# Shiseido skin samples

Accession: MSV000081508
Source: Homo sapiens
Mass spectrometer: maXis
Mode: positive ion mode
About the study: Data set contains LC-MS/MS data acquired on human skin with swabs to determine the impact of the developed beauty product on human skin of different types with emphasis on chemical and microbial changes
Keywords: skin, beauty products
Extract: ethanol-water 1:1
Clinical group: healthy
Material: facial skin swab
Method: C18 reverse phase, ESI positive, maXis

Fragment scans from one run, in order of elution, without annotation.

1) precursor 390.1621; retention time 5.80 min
160.069,7; 184.130,7; 192.878,7; 225.174,6; 233.012,6; 241.146,6;
243.165,16; 256.889,7; 261.175,24; 269.178,8; 287.187,31; 287.221,7;
288.198,9; 304.889,6; 305.199,14; 307.890,7; 323.206,8; 334.857,9;
355.157,8; 364.389,7; 367.144,100; 367.434,6; 368.154,10; 371.181,11;
377.152,6; 385.158,84; 386.160,11; 387.152,10

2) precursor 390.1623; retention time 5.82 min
211.102,10; 218.126,13; 223.132,16; 225.149,13; 241.149,10; 243.159,14;
261.174,29; 263.152,13; 269.180,13; 279.183,15; 287.186,53; 288.193,13;
296.295,12; 305.201,28; 306.207,11; 344.880,12; 349.133,25; 355.150,15;
367.147,86; 368.143,13; 368.899,11; 369.142,12; 369.163,11; 371.136,12;
373.159,11; 376.150,22; 385.156,100; 386.159,24

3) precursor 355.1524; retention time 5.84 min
95.014,5; 142.938,6; 152.115,5; 185.010,2; 222.913,4; 272.886,3;
282.278,8; 290.895,3; 293.149,2; 296.300,6; 297.300,3; 300.836,3;
304.081,5; 308.918,4; 311.208,3; 318.898,2; 320.128,1; 320.871,3;
326.907,3; 335.201,1; 336.895,3; 337.905,3; 338.984,2; 348.024,3;
355.153,100

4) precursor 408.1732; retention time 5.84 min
113.134,8; 225.154,17; 226.153,7; 243.158,10; 259.159,8; 261.054,10;
261.175,23; 277.164,11; 287.189,18; 288.204,9; 290.903,8; 303.133,9;
303.156,17; 305.199,38; 336.812,10; 346.176,8; 349.125,14; 349.150,9;
367.143,100; 367.194,8; 368.147,11; 376.141,8; 385.160,62; 386.162,23;
387.151,11; 388.894,12; 389.899,10; 405.909,8

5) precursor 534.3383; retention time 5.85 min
87.044,10; 101.096,10; 103.073,10; 117.089,25; 175.137,10; 191.131,9;
226.897,10; 244.906,9; 246.902,8; 254.871,8; 287.108,12; 289.160,9;
333.850,9; 363.283,10; 418.263,9; 424.834,9; 428.343,9; 433.951,9;
441.334,8; 445.291,9; 458.454,9; 517.111,9; 523.845,11; 530.961,10;
531.301,8; 531.835,20; 532.604,13; 534.337,100

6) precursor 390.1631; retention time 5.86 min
223.140,10; 239.138,14; 243.162,25; 260.167,12; 261.172,27; 262.180,14;
271.930,17; 273.176,13; 287.190,47; 305.198,11; 308.917,10; 323.213,9;
335.864,11; 349.139,16; 352.869,14; 356.145,10; 367.147,100; 368.021,11;
368.151,22; 369.139,15; 370.878,22; 371.902,10; 372.887,18; 376.174,11;
376.875,13; 385.156,88; 386.160,20; 388.150,11

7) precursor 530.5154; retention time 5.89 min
89.065,36; 101.073,43; 131.106,79; 141.092,53; 208.137,36; 262.921,42;
271.924,39; 276.006,43; 323.832,43; 368.410,56; 369.021,38; 387.837,41;
396.864,36; 407.186,34; 411.859,39; 415.271,38; 425.333,34; 433.945,39;
475.245,36; 482.782,47; 486.461,36; 496.292,43; 498.507,51; 498.984,36;
507.499,100; 508.819,36; 511.810,50; 527.702,57

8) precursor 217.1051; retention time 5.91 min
98.974,17; 131.992,12; 162.938,15; 163.044,16; 174.974,24; 184.102,16;
210.961,19; 217.104,100

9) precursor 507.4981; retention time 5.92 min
117.089,18; 133.084,18; 145.111,12; 177.111,17; 184.071,12; 185.082,12;
242.931,12; 243.867,13; 335.185,12; 339.233,14; 342.927,16; 350.161,13;
405.834,18; 419.427,15; 430.242,17; 433.494,15; 451.495,21; 451.985,20;
452.791,11; 453.952,18; 465.819,12; 473.276,17; 489.715,13; 498.508,37;
499.001,11; 499.487,18; 505.310,19; 507.497,100

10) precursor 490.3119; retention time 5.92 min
101.097,12; 118.092,17; 161.115,20; 177.106,11; 221.074,11; 233.071,13;
259.137,17; 260.965,9; 261.119,10; 263.232,9; 309.034,18; 330.169,17;
351.780,19; 371.162,9; 374.813,10; 392.818,13; 398.837,9; 425.785,11;
433.259,15; 433.867,17; 442.843,12; 444.209,10; 446.860,9; 464.257,16;
464.875,12; 488.295,23; 488.344,15; 490.310,100

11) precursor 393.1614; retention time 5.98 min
227.005,19; 231.120,22; 243.166,61; 244.166,20; 259.158,52; 261.174,99;
262.177,40; 265.173,18; 269.177,36; 279.181,62; 287.189,82; 297.246,52;
305.199,84; 306.200,20; 313.202,41; 316.867,25; 331.216,100; 332.215,28;
333.248,25; 349.227,53; 371.992,23; 372.213,20; 373.041,19; 373.202,19;
377.188,18; 381.869,20; 390.011,19; 393.166,44

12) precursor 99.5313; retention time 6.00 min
79.019,63; 79.052,4; 79.097,5; 82.023,9; 87.003,13; 88.024,100;
89.025,13; 97.028,25

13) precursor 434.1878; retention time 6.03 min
223.927,6; 225.146,5; 226.154,5; 241.152,10; 243.164,14; 277.173,11;
287.194,19; 305.203,12; 313.208,16; 314.210,6; 331.215,50; 333.220,17;
349.216,8; 375.148,8; 393.167,20; 393.407,6; 393.662,5; 394.170,14;
397.170,8; 410.715,5; 411.172,100; 412.175,25; 412.484,5; 413.179,5;
413.203,5; 415.175,10; 429.183,30; 430.181,8

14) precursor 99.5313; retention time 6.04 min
79.019,58; 88.004,11; 88.024,58; 89.023,13; 89.939,9; 91.027,15;
97.029,100

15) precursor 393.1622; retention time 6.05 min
221.126,17; 226.152,12; 241.148,26; 243.164,38; 259.160,32; 261.174,52;
262.177,14; 279.180,24; 287.175,12; 288.203,13; 295.176,11; 296.896,11;
297.209,13; 297.237,13; 298.256,11; 305.193,19; 311.186,11; 313.213,23;
319.885,13; 322.898,13; 331.218,100; 332.218,15; 348.173,11; 350.860,12;
354.881,11; 386.880,11; 390.023,23; 393.162,30

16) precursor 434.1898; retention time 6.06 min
178.980,7; 182.940,7; 221.125,7; 223.141,10; 224.968,6; 225.147,11;
226.149,6; 243.165,11; 261.179,10; 287.195,7; 288.192,14; 305.207,14;
307.297,7; 313.210,6; 331.211,21; 332.201,6; 332.226,7; 335.151,7;
346.392,9; 350.228,6; 383.011,7; 393.159,40; 398.837,9; 411.173,100;
412.173,8; 416.332,6; 429.180,8; 430.203,7

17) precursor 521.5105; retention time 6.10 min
141.012,11; 147.103,10; 246.021,13; 288.187,11; 327.043,11; 386.462,11;
397.861,11; 422.181,11; 435.794,14; 437.195,27; 438.187,13; 451.494,22;
454.932,12; 455.192,16; 458.237,12; 464.018,11; 489.490,13; 490.761,12;
494.793,13; 498.492,45; 499.013,12; 507.495,100; 508.010,38; 509.495,14;
511.017,13; 516.520,11; 519.006,28; 519.303,16

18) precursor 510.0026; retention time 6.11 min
168.057,15; 241.914,19; 248.918,24; 269.179,17; 309.274,15; 321.925,19;
322.940,15; 342.932,20; 351.193,21; 395.487,17; 398.768,15; 424.482,25;
426.857,19; 443.204,24; 461.998,18; 466.265,15; 480.490,16; 488.952,22;
492.985,27; 498.498,37; 499.001,40; 499.167,18; 501.988,16; 504.810,15;
507.185,26; 507.497,100; 508.021,33; 508.202,21

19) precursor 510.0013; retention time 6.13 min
127.078,13; 155.099,15; 224.924,13; 226.976,22; 305.200,13; 309.281,13;
349.174,13; 361.710,14; 373.216,13; 393.206,14; 394.455,16; 395.969,16;
430.802,18; 442.491,28; 443.211,80; 444.206,56; 447.651,16; 451.507,22;
459.247,13; 472.273,14; 476.706,14; 492.983,23; 498.492,42; 498.989,16;
502.479,13; 504.072,14; 507.496,100; 508.001,46

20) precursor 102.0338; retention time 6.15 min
84.960,100; 88.024,33; 90.526,4; 91.023,23

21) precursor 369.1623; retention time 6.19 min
129.051,4; 135.117,5; 136.920,15; 154.928,4; 155.058,7; 157.963,5;
172.946,13; 174.936,7; 190.955,21; 190.993,4; 191.957,4; 192.954,8;
202.955,8; 208.963,8; 254.188,6; 255.213,5; 290.355,5; 317.147,4;
325.052,4; 328.380,4; 335.169,5; 349.186,4; 351.157,8; 353.162,5;
355.069,5; 355.310,5; 367.102,4; 369.164,100

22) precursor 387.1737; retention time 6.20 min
136.922,6; 172.944,6; 190.955,16; 208.962,5; 240.985,5; 263.891,6;
264.864,5; 272.886,4; 274.827,4; 309.864,4; 336.385,5; 350.860,6;
351.136,6; 352.154,6; 361.171,4; 369.162,100; 369.371,5; 370.169,11;
371.203,5; 385.233,5; 387.173,68

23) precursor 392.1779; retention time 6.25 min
86.105,9; 136.918,10; 172.939,12; 190.953,31; 192.961,12; 194.905,14;
194.956,19; 195.117,9; 201.182,11; 224.894,10; 235.876,8; 271.207,9;
301.693,8; 308.855,10; 316.833,9; 321.142,9; 333.137,7; 339.395,9;
351.148,9; 352.875,8; 354.806,10; 367.144,8; 367.897,11; 369.163,100;
370.177,22; 371.162,12; 373.202,8; 387.168,37

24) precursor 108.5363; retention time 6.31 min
97.534,25; 98.513,100; 99.530,31

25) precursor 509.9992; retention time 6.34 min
429.319,100; 430.322,34; 431.327,4; 498.500,7; 507.503,27; 507.830,5;
508.007,5

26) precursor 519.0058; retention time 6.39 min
95.014,16; 133.092,13; 175.976,13; 186.984,12; 210.120,17; 277.099,17;
302.959,13; 321.923,15; 342.146,14; 343.001,12; 358.833,12; 375.801,13;
375.869,12; 397.922,16; 416.809,17; 444.129,15; 444.817,14; 457.483,13;
470.136,12; 475.823,12; 480.490,12; 490.017,18; 498.491,48; 507.500,100;
509.496,18; 511.010,12; 516.960,12; 517.369,69

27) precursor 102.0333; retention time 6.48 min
79.020,30; 84.961,100; 99.760,6

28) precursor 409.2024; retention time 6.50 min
133.086,23; 146.021,23; 172.993,10; 224.930,16; 255.164,14; 283.901,19;
319.925,20; 325.279,19; 330.854,18; 336.861,19; 345.233,13; 354.839,17;
362.860,17; 362.881,16; 363.253,15; 368.873,17; 370.871,9; 370.954,11;
374.187,23; 386.069,33; 386.884,17; 388.223,12; 392.923,13; 406.694,16;
407.318,14; 409.200,100

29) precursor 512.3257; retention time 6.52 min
186.989,19; 191.120,25; 213.219,20; 232.968,36; 245.946,20; 277.101,23;
321.930,19; 323.200,18; 335.191,17; 348.984,26; 370.878,16; 409.188,28;
414.841,18; 424.990,18; 431.213,20; 442.492,21; 446.860,17; 453.981,20;
469.377,27; 481.464,22; 484.812,20; 488.256,41; 498.500,100; 501.224,17;
507.505,56; 507.992,20; 509.498,28; 510.269,18

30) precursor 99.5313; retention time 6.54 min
79.018,38; 88.023,100; 90.973,9; 91.033,14; 97.028,50

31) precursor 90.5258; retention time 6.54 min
88.025,100; 88.085,5

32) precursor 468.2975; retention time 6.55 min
187.035,15; 214.160,26; 242.060,17; 263.075,29; 269.847,19; 277.090,19;
283.181,19; 292.895,21; 301.910,28; 317.848,20; 342.382,15; 360.358,19;
364.727,27; 372.882,30; 379.137,19; 392.162,25; 407.857,26; 411.836,37;
433.828,16; 437.848,19; 444.244,21; 444.719,30; 448.784,15; 448.881,18;
451.202,19; 465.791,23; 466.300,25; 468.298,100

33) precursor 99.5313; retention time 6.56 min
79.017,41; 80.015,16; 88.023,100; 90.016,15; 91.026,16; 97.008,12;
97.028,36

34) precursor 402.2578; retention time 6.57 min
99.118,8; 187.074,8; 207.051,6; 250.085,7; 251.073,7; 262.041,7;
269.077,6; 281.080,9; 315.035,5; 327.844,8; 347.162,9; 354.870,5;
356.993,6; 363.184,8; 365.861,9; 371.255,7; 383.251,11; 385.256,4;
386.173,15; 386.883,8; 396.800,5; 399.755,34; 400.234,5; 400.260,11;
400.350,8; 400.448,5; 400.739,4; 402.258,100

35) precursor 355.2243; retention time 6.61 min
163.017,48; 171.130,58; 189.049,41; 211.060,46; 222.062,25; 227.896,34;
233.073,20; 240.911,49; 272.883,50; 275.136,52; 277.086,27; 282.855,35;
284.889,48; 290.895,29; 297.244,32; 302.209,71; 308.846,61; 308.909,34;
314.208,41; 315.889,54; 325.237,63; 331.305,42; 332.214,52; 333.206,100;
334.871,42; 334.989,25; 338.868,34; 352.916,36

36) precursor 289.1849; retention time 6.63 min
75.041,2; 103.037,13; 189.034,4; 207.049,1; 213.917,5; 215.892,5;
220.938,3; 225.148,3; 229.080,3; 233.070,12; 234.078,7; 245.170,1;
246.174,5; 260.952,6; 261.146,5; 261.174,4; 261.915,7; 266.912,7;
267.173,7; 273.226,4; 277.087,5; 278.100,3; 286.164,4; 289.185,100

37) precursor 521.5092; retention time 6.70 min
89.060,12; 101.058,11; 133.085,10; 221.138,17; 233.069,21; 234.063,11;
247.933,13; 251.082,30; 268.924,10; 269.180,10; 287.126,10; 313.187,11;
332.198,10; 339.971,10; 342.312,11; 451.490,10; 480.507,10; 498.492,82;
498.981,11; 499.549,13; 500.490,12; 507.496,100; 508.018,11; 516.496,12;
517.013,11; 519.014,12; 519.501,10; 519.774,11

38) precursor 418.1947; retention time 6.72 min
89.059,13; 99.122,23; 152.102,15; 253.167,14; 269.190,36; 271.201,23;
275.183,13; 283.261,12; 287.160,15; 289.201,15; 293.321,18; 303.871,17;
314.213,14; 315.219,19; 330.393,26; 332.889,17; 359.873,15; 365.322,15;
367.900,18; 374.810,14; 377.172,15; 393.280,20; 394.848,18; 395.174,100;
395.728,20; 400.167,15; 413.183,83; 413.238,13

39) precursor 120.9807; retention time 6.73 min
84.959,100; 85.007,10; 102.971,30; 120.980,27

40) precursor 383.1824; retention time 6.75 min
142.950,11; 146.972,12; 177.161,9; 231.055,17; 251.946,9; 257.210,3;
270.880,11; 279.124,6; 288.959,7; 302.878,5; 312.832,7; 318.850,11;
324.324,8; 333.048,11; 349.873,19; 354.868,12; 355.220,11; 357.194,5;
360.937,15; 364.866,7; 381.380,12; 383.187,100

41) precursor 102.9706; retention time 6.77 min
84.960,68; 88.026,100; 97.029,94

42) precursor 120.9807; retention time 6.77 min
84.960,100; 97.027,25; 102.973,26; 120.978,52

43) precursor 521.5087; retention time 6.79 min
145.102,16; 226.895,13; 229.913,14; 233.073,19; 233.109,18; 234.876,15;
246.918,14; 249.001,16; 251.073,16; 253.079,12; 263.141,13; 283.266,15;
306.889,19; 310.170,16; 365.354,14; 395.486,28; 456.831,18; 489.514,12;
497.226,16; 498.495,72; 499.844,13; 507.425,14; 507.503,100; 507.994,23;
510.047,12; 511.003,15; 516.497,27; 519.335,20

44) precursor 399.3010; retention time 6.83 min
165.187,8; 175.117,5; 195.123,6; 219.227,6; 223.922,10; 248.112,6;
279.062,6; 280.129,12; 283.268,11; 292.897,7; 294.355,9; 296.265,6;
296.295,8; 301.911,6; 302.907,9; 308.910,6; 310.919,14; 330.209,6;
332.164,8; 339.264,100; 340.267,8; 341.122,7; 351.871,7; 353.286,5;
383.118,5; 383.153,6; 397.274,5; 399.305,72

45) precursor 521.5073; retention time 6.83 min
133.087,29; 145.138,22; 177.100,16; 207.003,16; 243.860,20; 255.116,16;
275.207,14; 313.876,14; 358.865,21; 395.483,26; 424.472,17; 430.216,20;
431.228,18; 438.292,18; 451.964,14; 476.204,16; 485.470,20; 491.521,14;
498.218,17; 498.491,100; 498.994,15; 504.018,17; 507.336,20; 507.499,96;
508.131,19; 509.995,33; 518.290,17; 519.007,17

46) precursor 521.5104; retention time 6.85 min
134.093,19; 223.927,21; 233.076,16; 233.983,14; 236.962,17; 243.940,14;
250.915,24; 254.917,15; 263.833,14; 284.139,15; 309.281,14; 311.297,17;
316.820,16; 351.367,20; 382.840,14; 449.231,15; 451.484,33; 453.951,14;
472.169,20; 498.489,41; 500.268,18; 503.270,15; 507.494,100; 509.902,16;
513.852,27; 515.759,27; 518.375,15; 519.018,23

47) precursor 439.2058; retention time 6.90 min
251.163,6; 253.187,6; 254.188,9; 263.078,5; 269.185,6; 271.198,10;
288.188,8; 289.244,6; 297.200,5; 305.202,6; 315.157,6; 315.183,6;
315.223,16; 333.227,11; 333.885,5; 338.839,5; 341.233,12; 349.917,7;
359.247,43; 360.249,10; 376.814,5; 395.186,7; 420.838,10; 421.192,52;
422.197,7; 423.199,13; 428.667,6; 439.204,100

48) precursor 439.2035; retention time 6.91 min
209.118,4; 239.154,4; 252.170,5; 253.161,5; 253.188,13; 271.193,23;
289.206,16; 291.236,5; 297.207,6; 298.217,4; 323.393,6; 333.244,9;
337.203,4; 341.230,9; 357.233,5; 359.244,49; 360.249,4; 361.250,5;
366.200,7; 377.260,14; 412.834,5; 421.195,37; 422.206,13; 423.217,9;
429.852,7; 437.197,4; 437.343,6; 439.201,100

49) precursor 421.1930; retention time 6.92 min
163.139,21; 177.110,18; 201.042,19; 239.142,35; 239.242,23; 245.227,20;
251.164,24; 257.251,21; 271.192,20; 272.197,20; 287.197,31; 288.187,24;
289.214,57; 290.207,21; 301.142,26; 305.203,25; 307.201,20; 315.219,35;
317.237,24; 326.277,24; 333.234,25; 341.235,19; 359.245,100; 362.373,27;
376.949,26; 377.256,30; 378.206,37; 378.262,19

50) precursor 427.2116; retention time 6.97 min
107.071,4; 129.054,6; 142.947,10; 187.861,1; 189.164,5; 217.070,4;
254.869,6; 272.879,5; 274.169,5; 326.274,7; 336.326,4; 338.867,4;
341.198,1; 348.320,5; 354.332,4; 359.245,4; 359.864,5; 362.987,5;
381.251,6; 385.240,5; 389.885,4; 395.847,5; 396.775,2; 411.299,3;
418.401,1; 423.468,2; 427.211,100

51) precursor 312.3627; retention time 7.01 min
102.968,2; 103.077,1; 113.129,2; 189.159,2; 203.059,3; 262.146,2;
264.932,2; 265.898,1; 283.897,2; 293.107,2; 294.901,1; 310.345,1;
310.691,6; 312.361,100
